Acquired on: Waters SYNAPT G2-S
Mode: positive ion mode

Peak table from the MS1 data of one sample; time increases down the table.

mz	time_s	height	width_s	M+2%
445.254	910	5.8e2	13	-
362.177	911	5.7e2	10	-
368.221	917	9.2e2	23	-
280.670	920	1.0e3	4	-
559.323	920	8.8e2	23	-
283.201	920	7.5e2	4	-
294.667	920	6.7e2	7	-
313.184	920	6.5e2	5	-
582.328	920	6.4e2	4	-
385.231	920	6.3e2	3	-
221.677	920	5.6e2	17	-
309.235	923	6.4e2	27	-
559.304	923	1.2e3	19	-
493.275	923	8.9e2	6	-
339.225	923	7.3e2	16	-
245.645	923	6.2e2	9	-
309.711	923	5.9e2	7	-
427.228	923	5.9e2	6	-
281.652	924	5.9e2	14	-
338.048	927	8.8e2	17	-
330.206	927	6.4e2	8	-
385.235	927	6.2e2	17	-
342.227	927	6.2e2	13	-
375.278	927	6.2e2	26	-
313.213	927	6.0e2	30	-
435.251	928	1.1e3	10	-
493.291	928	9.1e2	23	-
422.233	928	7.2e2	6	-
450.046	928	6.9e2	37	-
393.050	928	6.9e2	46	-
490.255	928	6.5e2	5	-
280.671	928	9.7e2	29	-
550.061	928	6.0e2	40	-
582.337	930	1.3e3	26	-
479.243	930	7.0e2	21	-
572.320	930	6.0e2	14	-
479.275	931	1.3e3	35	-
275.048	931	1.2e3	37	-
338.050	931	9.0e2	15	-
433.204	931	7.0e2	5	-
531.318	933	1.3e3	35	-
327.226	933	1.1e3	13	-
343.725	933	8.9e2	7	-
560.311	933	7.3e2	11	-
429.206	933	6.2e2	27	-
176.629	933	5.8e2	24	-
215.106	934	1.2e3	21	-
625.361	934	1.1e3	13	-
360.226	934	1.0e3	30	-
347.163	934	9.7e2	35	-
445.236	934	9.0e2	40	-
313.210	934	7.5e2	10	-
192.141	934	6.1e2	21	-
486.297	934	5.8e2	38	-
245.643	936	1.1e3	11	-
302.694	936	6.7e2	8	-
241.674	936	6.0e2	26	-
199.148	937	9.4e2	28	-
490.260	937	7.2e2	15	-
365.727	937	1.2e3	4	-
607.057	937	1.2e3	21	-
580.350	937	1.0e3	26	-
448.272	937	9.9e2	16	-
435.247	937	9.6e2	13	-
327.219	937	8.5e2	17	-
461.229	937	7.9e2	24	-
275.176	937	6.2e2	13	-
330.705	937	6.1e2	31	-
393.736	937	6.0e2	36	-
223.145	937	5.9e2	12	-
268.201	937	5.9e2	17	-
1196.082	937	5.7e2	38	-
648.376	940	1.0e3	30	-
302.192	940	1.0e3	26	-
504.281	940	8.2e2	20	-
162.102	940	7.8e2	18	-
626.345	940	7.7e2	23	-
342.210	940	6.9e2	4	-
284.199	940	6.5e2	15	-
572.314	940	6.3e2	27	-
356.272	940	6.3e2	31	-
362.203	940	6.1e2	14	-
420.283	940	5.9e2	36	-
268.681	941	1.1e3	24	-
679.322	941	7.2e2	19	-
565.297	941	7.2e2	20	-
502.293	941	6.4e2	11	-
599.346	944	1.1e3	30	-
479.279	944	8.2e2	23	-
313.184	944	6.7e2	13	-
344.724	944	5.8e2	7	-
283.199	944	5.7e2	11	-
503.049	945	1.3e3	13	-
359.218	945	1.2e3	19	-
560.326	945	9.3e2	11	-
609.058	945	5.9e2	29	-
354.246	947	9.9e2	19	-
560.334	947	9.3e2	26	-
262.196	947	7.0e2	17	-
403.734	947	6.2e2	27	-
